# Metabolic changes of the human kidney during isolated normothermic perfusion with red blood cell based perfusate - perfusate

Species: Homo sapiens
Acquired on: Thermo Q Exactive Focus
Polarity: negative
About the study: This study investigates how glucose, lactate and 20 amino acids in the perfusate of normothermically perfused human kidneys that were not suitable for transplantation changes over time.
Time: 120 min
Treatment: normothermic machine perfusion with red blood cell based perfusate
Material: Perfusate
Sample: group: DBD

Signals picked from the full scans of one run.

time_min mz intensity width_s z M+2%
0.28 147.045 2.2e5 1 - -
0.28 288.074 2.2e5 2 - -
0.28 132.929 1.5e5 1 - -
0.28 146.908 1.2e5 1 - -
0.28 339.927 1.1e5 3 - -
0.28 187.051 7.6e4 46 - -
0.28 156.894 3.9e4 1 - -
0.28 272.062 3.0e4 2 - -
0.28 264.968 2.5e5 1 - -
0.28 257.938 2.3e5 2 - -
0.28 218.852 1.9e5 2 - -
0.28 138.019 1.7e5 3 - -
0.28 300.979 1.7e5 1 - -
0.28 123.989 1.7e5 2 - -
0.28 234.819 1.6e5 1 - -
0.28 221.874 1.5e5 5 - -
0.28 209.933 1.5e5 3 - -
0.28 183.004 1.5e5 1 - -
0.28 118.918 1.5e5 1 - -
0.28 94.005 1.4e5 1 - -
0.28 160.911 1.4e5 2 - -
0.28 158.912 1.2e5 2 - -
0.28 317.778 1.1e5 1 - -
0.28 167.009 1.1e5 1 - -
0.28 316.889 1.0e5 28 1 -
0.28 284.958 9.2e4 2 - -
0.28 223.872 9.2e4 5 - -
0.28 88.004 6.8e4 3 - -
0.28 126.031 6.6e4 2 - -
0.28 83.025 6.6e4 3 - -
0.28 247.989 6.5e4 4 - -
0.28 292.836 6.1e4 1 - -
0.28 111.000 5.5e4 2 - -
0.28 150.111 5.4e4 14 - -
0.28 90.010 5.2e4 2 - -
0.28 301.831 4.6e4 2 - -
0.28 256.846 4.5e4 5 - -
0.28 147.005 4.5e4 16 - -
0.28 160.892 4.3e4 2 - -
0.28 281.983 4.2e4 2 - -
0.28 110.036 3.2e4 1 - -
0.28 221.067 3.2e4 3 - -
0.28 148.970 3.0e4 5 - -
0.28 156.056 3.0e4 9 - -
0.29 272.883 1.1e5 2 - -
0.29 448.999 6.2e4 2 - -
0.29 236.817 4.7e4 2 - -
0.29 153.992 4.6e4 3 - -
0.29 155.046 3.8e4 9 - -
0.29 304.078 3.4e4 11 - -
0.29 138.890 3.3e4 5 - -
0.29 195.114 3.1e4 41 - -
0.30 166.914 2.4e5 2 - -
0.30 357.937 1.2e5 52 1 -
0.30 434.052 1.0e5 4 - -
0.30 209.129 5.2e4 40 - -
0.30 155.071 4.0e4 2 - -
0.30 193.087 3.3e4 3 - -
0.30 239.060 2.9e4 3 - -
0.30 488.992 2.9e4 8 - -
0.30 243.066 2.0e5 2 - -
0.30 289.087 2.0e5 2 - -
0.30 227.071 1.7e5 2 - -
0.30 397.108 1.5e5 2 - -
0.30 381.113 1.5e5 2 - -
0.30 149.061 1.5e5 2 - -
0.30 165.055 1.0e5 2 - -
0.30 136.040 9.5e4 2 - -
0.30 149.024 9.3e4 2 - -
0.30 460.104 8.7e4 2 - -
0.30 183.898 7.8e4 3 - -
0.30 152.035 7.7e4 19 - -
0.30 85.029 7.4e4 15 - -
0.30 177.055 7.0e4 2 - -
0.30 181.014 6.7e4 2 - -
0.30 161.061 6.6e4 2 - -
0.30 150.056 5.8e4 2 - -
0.30 211.076 5.6e4 2 - -
0.30 112.040 5.4e4 3 - -
0.30 98.025 5.4e4 3 - -
0.30 179.071 5.4e4 2 - -
0.30 126.056 5.3e4 2 - -
0.30 185.896 5.0e4 2 - -
0.30 245.082 4.4e4 1 - -
0.30 109.029 4.4e4 3 - -
0.30 145.050 4.4e4 15 - -
0.30 129.019 4.4e4 15 - -
0.30 108.022 4.3e4 3 - -
0.30 144.045 4.1e4 3 - -
0.30 122.025 3.9e4 4 - -
0.30 178.051 3.9e4 3 - -
0.30 124.040 3.8e4 3 - -
0.30 114.056 3.7e4 15 - -
0.30 177.092 3.6e4 1 - -
0.30 123.045 3.5e4 2 - -
0.30 127.076 3.3e4 2 - -
0.30 147.056 3.2e4 72 - -
0.30 148.040 3.2e4 2 - -
0.30 221.082 3.2e4 2 - -
0.30 142.051 3.1e4 3 - -
